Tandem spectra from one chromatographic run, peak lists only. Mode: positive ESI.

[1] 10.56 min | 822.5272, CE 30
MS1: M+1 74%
peakList = [(130.9115, 30), (184.0732, 100), (229.0159, 28), (266.2524, 30), (302.7939, 41), (340.2927, 50), (357.2333, 28), (555.2005, 28), (732.1105, 30), (734.2691, 30)]

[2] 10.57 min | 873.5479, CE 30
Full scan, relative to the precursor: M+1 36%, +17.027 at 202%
peakList = [(71.0858, 41), (282.2916, 39), (289.1964, 36), (302.7812, 81), (302.8014, 100), (327.2875, 56), (519.2158, 36), (566.3953, 41), (699.6562, 40), (702.4025, 41)]

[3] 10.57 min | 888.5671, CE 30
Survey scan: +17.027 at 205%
peakList = [(97.0072, 46), (146.0345, 48), (302.7813, 90), (302.8030, 100), (392.4328, 58), (431.1134, 54), (549.1561, 46), (564.4100, 54), (654.6288, 51), (726.6262, 63)]

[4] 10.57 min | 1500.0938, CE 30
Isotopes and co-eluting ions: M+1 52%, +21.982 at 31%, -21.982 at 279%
peakList = [(146.9816, 12), (184.0732, 40), (210.6783, 67), (210.6892, 9), (302.7913, 17), (375.3709, 7), (542.4902, 100), (666.4820, 55), (1289.4227, 7), (1451.7267, 7)]

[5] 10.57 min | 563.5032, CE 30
peakList = [(57.0706, 93), (71.0860, 75), (81.0703, 100), (85.1015, 67), (95.0858, 66), (97.1015, 81), (109.1011, 57), (302.7817, 73), (302.7997, 91), (563.5001, 77)]

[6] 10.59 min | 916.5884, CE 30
peakList = [(302.7846, 100), (328.1596, 16), (331.2775, 16), (353.3039, 15), (361.9686, 16), (395.2410, 16), (442.3587, 22), (694.0471, 16), (714.8804, 49), (714.9490, 28)]

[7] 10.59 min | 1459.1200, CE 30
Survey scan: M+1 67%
peakList = [(154.9501, 3), (184.0732, 100), (258.8114, 3), (302.7995, 7), (819.3735, 4), (895.1995, 3), (975.0787, 4), (1298.4170, 3), (1395.2738, 4), (1417.9237, 3)]

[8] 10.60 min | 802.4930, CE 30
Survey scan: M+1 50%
peakList = [(57.9972, 28), (126.9296, 31), (146.9816, 71), (184.0729, 45), (214.8694, 100), (241.2242, 29), (568.0612, 30), (570.1170, 29), (619.4661, 47), (728.7788, 31)]

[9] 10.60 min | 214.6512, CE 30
peakList = [(53.9559, 100), (57.9801, 85), (105.0189, 92), (124.8622, 93), (139.8646, 89), (144.0094, 90), (180.0283, 83), (189.0015, 78)]

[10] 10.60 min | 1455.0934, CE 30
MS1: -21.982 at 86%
peakList = [(118.1090, 8), (184.0731, 100), (302.7780, 25), (302.8022, 39), (420.8826, 8), (542.4886, 18), (666.4791, 10), (714.8549, 20), (734.7552, 10), (782.1830, 9)]

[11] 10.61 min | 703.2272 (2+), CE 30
peakList = [(184.0732, 100)]

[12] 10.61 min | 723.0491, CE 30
peakList = [(86.0966, 27), (89.0668, 19), (110.1107, 18), (150.8529, 18), (184.0730, 100), (280.2622, 28), (302.7866, 62), (493.2032, 19), (502.4981, 21), (701.5075, 21)]

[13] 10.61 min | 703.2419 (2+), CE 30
peakList = [(184.0731, 100)]

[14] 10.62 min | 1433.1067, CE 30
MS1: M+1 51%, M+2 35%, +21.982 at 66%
peakList = [(184.0732, 100), (210.8600, 6), (210.8724, 15), (302.7832, 3), (1191.5033, 2)]

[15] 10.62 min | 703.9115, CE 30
peakList = [(86.0969, 4), (184.0731, 100)]

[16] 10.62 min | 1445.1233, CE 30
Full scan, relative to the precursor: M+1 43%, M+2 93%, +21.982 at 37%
peakList = [(160.9714, 5), (184.0733, 100), (302.7787, 17), (302.8029, 23), (398.9080, 6), (715.1840, 10), (817.9749, 5), (1147.4032, 6), (1224.1985, 6), (1292.6577, 6)]

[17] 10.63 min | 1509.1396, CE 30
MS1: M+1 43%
peakList = [(124.9997, 2), (184.0732, 100), (196.3297, 2), (198.0892, 2), (302.7712, 2), (302.7896, 15), (540.2510, 2), (716.6145, 4), (716.6926, 4)]

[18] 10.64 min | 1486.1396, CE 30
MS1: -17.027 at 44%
peakList = [(184.0732, 100), (185.0771, 5), (302.7981, 11), (542.4885, 4), (544.9029, 4), (664.7145, 3), (670.1248, 3), (791.9487, 3), (837.4482, 4), (1478.6952, 6)]

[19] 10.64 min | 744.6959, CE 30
peakList = [(86.0969, 4), (184.0731, 100)]

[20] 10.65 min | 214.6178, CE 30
peakList = [(103.1115, 99), (155.1826, 95), (169.9425, 99), (199.0965, 100)]

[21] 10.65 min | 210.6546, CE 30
peakList = [(54.9418, 25), (91.9777, 32), (123.0808, 40), (128.0191, 88), (147.0499, 41), (149.0597, 100), (153.8419, 28), (189.9703, 27)]

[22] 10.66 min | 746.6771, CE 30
peakList = [(86.0967, 4), (89.0601, 5), (184.0731, 100), (185.0766, 20), (186.0777, 7), (302.7986, 7), (355.2986, 4), (384.3256, 40), (401.3515, 13), (701.9056, 3)]

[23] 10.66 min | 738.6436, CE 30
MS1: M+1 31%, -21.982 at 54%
peakList = [(68.9611, 2), (77.9456, 2), (78.0612, 2), (129.8799, 2), (184.0732, 100), (274.1646, 2), (302.7866, 8), (317.1360, 3), (501.9501, 2), (600.9551, 3)]

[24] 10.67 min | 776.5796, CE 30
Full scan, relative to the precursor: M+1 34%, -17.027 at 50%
peakList = [(86.0969, 3), (104.1068, 3), (142.0396, 3), (184.0731, 100), (302.7856, 21), (319.7030, 3), (339.2892, 13), (340.2920, 12), (448.6635, 4), (715.1454, 6)]

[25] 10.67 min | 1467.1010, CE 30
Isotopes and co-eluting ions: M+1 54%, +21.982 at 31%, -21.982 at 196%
peakList = [(146.9814, 15), (184.0728, 76), (211.8425, 62), (302.7966, 20), (503.0646, 12), (542.4901, 100), (666.4806, 68), (745.2258, 12), (787.1485, 11), (968.6057, 11)]

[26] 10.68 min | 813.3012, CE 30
peakList = [(69.0705, 54), (81.0704, 89), (83.0858, 49), (131.1728, 52), (170.1742, 49), (302.7811, 86), (302.8019, 100), (518.2213, 48), (628.5358, 99), (702.5460, 76)]

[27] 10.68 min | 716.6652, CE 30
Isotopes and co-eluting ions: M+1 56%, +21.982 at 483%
peakList = [(89.0600, 41), (133.0857, 26), (171.9761, 21), (177.0326, 21), (184.0731, 59), (302.7832, 31), (380.1895, 22), (384.3247, 50), (386.3417, 100), (559.3029, 21)]

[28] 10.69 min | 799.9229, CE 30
peakList = [(114.1278, 54), (165.0342, 40), (200.9096, 37), (257.1151, 37), (302.7797, 100), (302.8022, 68), (332.7195, 35), (566.8357, 38), (701.7444, 63), (768.1746, 40)]

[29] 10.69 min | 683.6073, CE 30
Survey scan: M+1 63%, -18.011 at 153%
peakList = [(105.0701, 26), (202.2276, 11), (302.7841, 41), (302.8046, 21), (355.2997, 26), (374.3819, 12), (384.3260, 100), (386.3401, 19), (512.1238, 11), (627.1038, 12)]

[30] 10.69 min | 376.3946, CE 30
peakList = [(121.1013, 19), (135.1165, 34), (147.1166, 41), (161.1323, 50), (175.1479, 30), (215.1792, 22), (243.2106, 21), (302.7807, 29), (302.7997, 29), (376.3946, 100)]

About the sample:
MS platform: Thermo Q Exactive HF-X Orbitrap
Study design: Hep3B liver cells expressing wild type or I148M mutant PNPLA3 were grown with or without oleic acid to study effects on the cellular lipidome. The design crosses genotype with oleic acid supplementation, with three biological replicates and technical injections each.
Run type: pooled QC
Method: data-dependent MS2, positive mode
Run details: chromatography: Reversed phase; Thermo Accucore C30 (150 x 2.1mm,2.6um); material: Hep3B Cells
Project: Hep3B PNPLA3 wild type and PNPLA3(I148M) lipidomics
